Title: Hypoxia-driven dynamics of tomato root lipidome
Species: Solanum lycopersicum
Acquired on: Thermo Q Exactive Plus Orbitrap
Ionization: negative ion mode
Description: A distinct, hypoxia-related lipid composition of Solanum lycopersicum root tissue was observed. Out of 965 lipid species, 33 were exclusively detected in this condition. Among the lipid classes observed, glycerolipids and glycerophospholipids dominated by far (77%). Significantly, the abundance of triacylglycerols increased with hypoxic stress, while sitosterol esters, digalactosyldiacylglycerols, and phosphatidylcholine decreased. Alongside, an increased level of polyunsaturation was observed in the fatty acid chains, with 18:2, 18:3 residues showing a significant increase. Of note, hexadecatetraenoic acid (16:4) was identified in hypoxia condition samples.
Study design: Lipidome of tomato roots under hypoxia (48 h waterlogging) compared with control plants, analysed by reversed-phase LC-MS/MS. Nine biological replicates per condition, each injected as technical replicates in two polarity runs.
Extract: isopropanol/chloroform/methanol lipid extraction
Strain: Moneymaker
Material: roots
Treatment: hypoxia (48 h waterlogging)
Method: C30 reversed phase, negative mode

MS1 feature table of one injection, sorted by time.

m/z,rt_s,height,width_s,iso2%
112.9447,713,8.4e4,5,-
670.4539,713,1.3e5,14,-
146.9224,713,1.0e5,9,-
113.9248,714,1.3e5,4,-
112.9804,714,8.7e4,9,-
467.3297,714,2.6e5,6,30
784.5137,714,1.7e5,8,13
726.5502,714,1.2e5,7,11
886.5356,715,3.4e5,6,21
669.4505,715,3.3e5,14,-
581.3227,715,6.5e4,6,36
715.4562,715,5.5e4,15,-
117.9350,715,2.1e5,16,-
814.5608,715,6.9e4,9,-
112.9802,716,8.5e4,11,-
113.9248,717,1.4e5,5,-
112.9808,717,7.9e4,4,-
100.9245,717,6.8e4,27,-
758.4980,718,2.9e5,9,12
859.5342,718,2.5e5,10,16
767.5317,718,1.8e5,7,-
790.5514,718,9.8e4,33,-
112.9459,718,8.2e4,5,-
429.3585,721,7.0e4,9,-
117.9350,723,2.0e5,7,-
146.9224,723,1.1e5,15,-
113.0232,723,1.0e5,10,-
239.0593,723,6.0e4,5,-
313.0785,724,8.6e4,6,20
134.8937,727,2.4e5,2,-
136.8904,727,7.8e4,11,-
134.8934,728,2.4e5,3,-
133.9223,728,9.4e4,6,-
112.9802,728,5.8e4,11,-
134.8936,729,2.0e5,4,-
113.0231,731,7.6e4,6,-
561.5231,731,6.5e4,8,-
838.4340,731,5.6e4,14,35
828.5630,731,3.6e5,6,15
760.5575,733,8.0e4,7,17
831.5304,734,1.0e5,6,15
852.5754,734,6.0e4,12,-
747.5093,734,3.8e5,9,6
113.0229,735,8.3e4,4,-
845.4279,736,1.1e5,16,19
767.5314,736,7.0e4,8,-
112.9458,736,6.2e4,2,-
598.5056,737,2.4e5,7,8
133.9223,737,1.2e5,7,-
742.5030,739,4.3e5,9,13
666.4930,740,1.0e5,6,10
112.9800,740,9.1e4,9,-
753.5420,740,4.3e5,10,12
519.3303,740,2.7e5,7,8
565.3202,740,1.3e5,6,13
113.0233,740,1.2e5,2,-
146.9223,740,1.1e5,13,-
112.9802,740,1.1e5,12,-
103.0386,740,9.7e4,59,-
842.5828,742,1.2e5,9,-
710.4664,742,7.3e4,7,-
113.9875,743,3.1e5,13,-
664.4774,743,1.5e5,5,-
596.4897,743,9.1e4,15,-
113.0238,744,9.0e4,3,-
756.5189,744,8.1e4,8,13
112.9449,744,8.8e4,7,-
688.4929,744,5.4e4,9,-
113.0226,746,1.2e5,2,-
835.5585,746,7.6e4,8,-
771.5186,747,1.2e5,11,-
112.9802,748,1.1e5,7,-
112.9461,748,8.4e4,3,-
231.9313,749,1.4e5,63,-
708.4908,749,6.0e4,9,-
973.6108,750,2.8e5,9,19
113.0221,750,9.3e4,4,-
756.5635,750,1.1e5,8,17
859.5345,751,2.9e5,7,15
113.9249,751,1.9e5,32,-
707.4873,751,1.4e5,8,-
100.9245,751,8.9e4,18,-
116.9197,752,4.1e5,4,-
218.8774,753,5.8e4,52,-
776.5452,753,1.8e5,9,15
112.9800,753,1.4e5,7,-
112.9449,753,1.4e5,6,-
595.4219,754,1.8e5,14,-
663.4095,754,1.1e5,15,-
158.9898,754,9.4e4,20,-
114.9327,755,1.4e5,22,-
709.3992,755,1.2e5,14,-
134.9205,755,5.9e4,18,-
798.5287,755,5.6e4,6,-
145.9256,755,5.6e4,22,-
117.9350,757,3.9e5,21,-
101.9323,757,1.4e5,18,-
683.4660,757,1.3e5,15,-
118.9255,757,8.8e4,18,-
710.4021,757,6.2e4,14,-
156.9800,757,3.7e5,18,-
149.9357,757,3.4e5,91,-
226.9781,757,3.2e5,14,-
142.9278,757,2.4e5,15,-
133.9224,757,2.1e5,23,-
118.9229,757,1.9e5,19,-
130.9277,757,9.1e4,18,-
160.9173,757,8.6e4,16,-
781.5478,757,7.7e4,6,-
213.9102,757,6.1e4,15,-
786.5738,759,1.1e5,7,14
117.9273,759,3.1e5,23,-
113.9249,759,2.5e5,13,-
117.9177,759,1.5e5,21,-
764.5234,759,1.5e5,10,-
131.9144,759,1.2e5,21,-
684.4694,759,6.3e4,14,-
303.8986,759,6.2e4,13,-
101.9400,759,6.1e4,17,-
772.5137,760,2.0e5,11,12
739.5410,760,1.1e5,8,-
146.9266,760,5.8e4,18,-
113.0238,761,1.1e5,3,-
258.9008,761,1.9e5,13,-
145.9301,761,1.6e5,18,-
567.4267,761,1.1e5,11,-
114.9885,761,1.0e5,31,-
189.9204,762,4.0e5,19,-
134.8934,762,1.8e5,19,-
112.9875,762,1.4e5,18,-
100.9245,762,1.3e5,14,-
216.8791,762,9.5e4,51,-
158.9898,762,9.0e4,8,-
200.8582,762,8.2e4,12,-
793.5146,763,2.0e5,7,13
784.5138,763,1.9e5,11,-
142.9278,763,1.8e5,4,-
112.9805,763,1.5e5,12,-
681.4200,763,1.1e5,11,8
173.9253,763,8.7e4,23,-
433.3689,763,7.4e4,17,-
727.4096,763,5.9e4,9,-
112.9805,764,1.2e5,8,-
589.3724,765,9.4e4,5,-
774.5734,765,6.7e4,8,-
113.0228,766,1.5e5,6,-
248.9603,766,1.1e5,3,-
764.5460,767,1.5e5,15,-
113.0232,768,1.0e5,2,-
100.9321,769,3.4e5,19,-
475.3792,774,3.1e5,15,7
891.5447,774,7.0e4,5,-
728.5149,776,1.6e5,16,-
113.0231,776,8.7e4,5,-
756.5186,779,1.0e5,9,13
733.5030,781,1.3e5,8,-
113.0229,781,7.7e4,4,-
825.5644,782,1.6e5,6,-
891.5448,783,1.0e5,6,18
129.0544,783,7.4e4,12,-
797.5420,785,6.1e4,9,-
149.9357,787,3.0e5,9,-
113.9875,787,2.6e5,2,-
113.0230,787,1.2e5,7,-
112.9462,788,5.8e4,5,-
791.5643,790,1.8e5,9,-
112.9802,790,1.0e5,11,-
146.9224,790,1.2e5,55,-
790.5607,791,3.6e5,10,-
792.5669,791,5.3e4,9,-
113.9875,792,2.7e5,2,-
397.3686,793,1.7e5,11,6
565.5097,793,9.8e4,8,-
129.0544,793,8.0e4,19,-
529.5309,794,8.3e4,7,-
592.5288,795,1.4e5,14,10
718.4751,795,6.0e4,13,-
987.6262,795,1.9e5,8,18
642.5200,795,1.7e5,14,-
600.5211,796,9.3e4,9,-
717.4716,797,1.4e5,15,-
112.9802,797,1.2e5,8,-
112.9875,797,9.1e4,19,-
668.5084,797,7.1e4,7,-
113.0230,798,1.5e5,5,-
226.9780,798,9.5e4,7,-
786.5733,798,8.3e4,7,16
149.9357,798,3.1e5,10,-
142.9278,798,1.1e5,22,-
112.9808,798,1.0e5,6,-
112.9462,798,9.0e4,5,-
145.9301,798,7.1e4,18,-
158.9898,798,6.4e4,19,-
812.5455,798,6.2e4,9,20
212.9103,799,1.7e5,15,-
116.9195,799,3.2e5,28,-
697.4819,799,7.7e4,19,-
580.4946,800,1.2e5,8,15
112.9450,800,1.0e5,7,-
648.4821,800,6.6e4,7,-
